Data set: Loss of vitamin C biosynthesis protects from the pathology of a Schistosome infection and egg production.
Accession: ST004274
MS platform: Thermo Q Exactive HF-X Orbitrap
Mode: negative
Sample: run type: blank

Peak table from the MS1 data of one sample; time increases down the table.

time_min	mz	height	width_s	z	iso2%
7.86	245.933	9.4e4	7	-	-
7.86	239.140	8.0e4	8	-	-
7.88	232.925	6.2e5	17	-	-
7.88	286.912	5.0e5	21	-	-
7.88	146.014	4.6e5	11	-	-
7.88	146.042	3.9e5	8	-	-
7.88	235.954	3.6e5	14	-	-
7.88	74.013	3.0e5	6	-	-
7.88	146.041	2.3e5	10	-	-
7.88	212.928	1.6e5	9	-	-
7.88	237.902	1.3e5	14	-	-
7.88	140.035	1.2e5	68	-	-
7.88	170.013	1.0e5	10	-	-
7.88	154.967	9.8e4	9	-	-
7.88	293.176	8.9e4	16	-	-
7.88	127.077	8.2e4	11	-	-
7.88	282.208	7.7e4	10	-	-
7.90	209.934	5.3e5	15	-	-
7.90	139.007	3.5e5	33	-	-
7.90	401.168	3.2e5	11	-	-
7.90	325.184	2.5e5	47	1	-
7.90	211.931	1.9e5	10	-	-
7.90	241.961	1.6e5	17	-	-
7.90	174.012	1.5e5	16	-	-
7.90	137.967	1.4e5	67	-	-
7.90	287.912	1.2e5	9	-	-
7.90	234.921	8.1e4	17	-	-
7.90	145.014	7.7e4	16	-	-
7.90	313.931	7.6e4	9	-	-
7.92	225.099	7.6e5	10	-	-
7.92	129.019	6.1e5	70	1	-
7.92	154.947	5.6e5	31	-	-
7.92	315.081	4.6e5	10	-	-
7.92	192.023	3.6e5	44	-	-
7.92	350.049	3.3e5	9	-	-
7.92	147.043	1.9e5	9	-	-
7.92	504.193	1.2e5	9	-	-
7.92	239.899	1.1e5	16	-	-
7.92	228.049	1.1e5	8	-	-
7.92	176.056	1.1e5	16	-	-
